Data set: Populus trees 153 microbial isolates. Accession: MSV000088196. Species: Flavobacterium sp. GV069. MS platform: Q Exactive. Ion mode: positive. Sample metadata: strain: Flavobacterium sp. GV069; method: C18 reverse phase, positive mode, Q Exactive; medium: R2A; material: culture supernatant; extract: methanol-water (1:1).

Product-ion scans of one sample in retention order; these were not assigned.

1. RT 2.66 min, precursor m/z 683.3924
118.086 (64), 127.087 (5), 129.102 (3), 155.082 (5), 171.077 (5), 183.149 (73), 184.153 (4), 197.129 (18), 211.144 (100), 212.148 (5), 225.124 (7), 229.155 (3), 245.186 (8), 285.157 (4), 302.171 (4), 342.203 (3), 342.239 (48), 343.242 (5), 353.219 (2), 381.215 (2), 398.240 (2), 399.224 (9), 400.228 (3), 456.246 (4), 569.294 (3), 570.296 (3)

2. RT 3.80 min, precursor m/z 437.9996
274.994 (5), 276.932 (3), 289.010 (64), 290.013 (7), 293.005 (3), 294.942 (3), 300.002 (10), 301.009 (3), 307.020 (6), 330.036 (3), 333.990 (100), 334.992 (16), 352.000 (3), 377.979 (2)

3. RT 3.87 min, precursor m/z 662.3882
229.155 (10), 234.124 (48), 235.127 (4), 249.171 (33), 250.175 (3), 277.166 (100), 278.170 (10), 342.240 (7), 362.256 (6), 390.250 (35), 391.253 (5)

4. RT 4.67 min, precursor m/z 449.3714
123.081 (1), 225.190 (1), 276.245 (1), 330.290 (1), 331.275 (19), 332.278 (2), 348.301 (2), 373.297 (16), 374.299 (2), 389.340 (1), 390.323 (27), 391.327 (5), 407.350 (18), 408.353 (3), 415.319 (12), 416.323 (2), 431.361 (1), 432.345 (47), 433.348 (8), 449.372 (100)

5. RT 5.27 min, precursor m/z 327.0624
100.022 (6), 102.017 (3), 120.045 (3), 128.053 (84), 129.056 (26), 130.049 (45), 131.052 (2), 146.027 (22), 147.031 (6), 148.023 (12), 164.037 (4), 172.043 (57), 173.046 (23), 174.039 (34), 174.047 (4), 180.048 (4), 182.044 (2), 190.032 (31), 191.036 (18), 192.028 (22), 206.031 (3), 207.035 (2), 208.026 (9), 225.024 (2), 226.016 (6), 283.073 (3), 327.063 (100)

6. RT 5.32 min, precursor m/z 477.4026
239.205 (1), 304.275 (1), 359.306 (17), 360.310 (2), 376.333 (2), 401.328 (16), 402.331 (2), 417.371 (1), 418.355 (25), 419.358 (4), 435.381 (17), 436.384 (3), 443.350 (12), 444.353 (2), 460.377 (48), 461.379 (8), 477.403 (100)

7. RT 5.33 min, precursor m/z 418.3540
192.113 (3), 239.205 (16), 274.994 (4), 276.932 (3), 289.010 (79), 293.005 (6), 294.943 (2), 300.002 (10), 301.010 (4), 307.020 (8), 330.036 (7), 333.990 (74), 359.306 (58), 360.310 (7), 376.333 (2), 401.328 (31), 402.332 (5), 418.355 (100)

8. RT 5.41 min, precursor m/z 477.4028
101.060 (1), 109.065 (2), 111.081 (2), 113.060 (2), 115.075 (1), 123.081 (2), 125.060 (1), 127.075 (1), 169.086 (2), 192.113 (1), 239.205 (2), 359.306 (16), 360.311 (1), 376.332 (2), 401.328 (14), 401.353 (1), 402.330 (3), 418.355 (21), 419.357 (4), 435.381 (16), 436.383 (4), 443.350 (11), 444.354 (3), 459.393 (2), 460.376 (43), 461.379 (7), 477.403 (100)

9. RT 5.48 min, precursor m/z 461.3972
192.113 (1), 252.213 (31), 252.715 (8), 253.216 (2), 384.338 (1), 385.322 (39), 386.325 (6), 402.348 (13), 403.352 (2), 427.344 (7), 428.347 (1), 443.386 (2), 444.370 (23), 445.373 (4), 461.397 (100)

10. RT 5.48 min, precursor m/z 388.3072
192.113 (2), 252.213 (71), 252.715 (20), 253.216 (3), 287.212 (2), 329.259 (70), 330.263 (9), 371.257 (2), 371.281 (30), 372.285 (6), 385.322 (2), 388.307 (100)

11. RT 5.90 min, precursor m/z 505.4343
123.081 (1), 253.221 (2), 332.307 (1), 386.354 (1), 387.337 (16), 388.341 (2), 404.364 (2), 429.359 (13), 430.362 (2), 445.372 (1), 445.402 (1), 446.386 (24), 447.389 (5), 463.412 (15), 464.416 (3), 471.381 (10), 472.385 (2), 487.395 (1), 488.408 (44), 489.411 (11), 505.434 (100)

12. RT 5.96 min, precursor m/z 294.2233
224.198 (6), 253.221 (100), 253.722 (33), 254.224 (3)
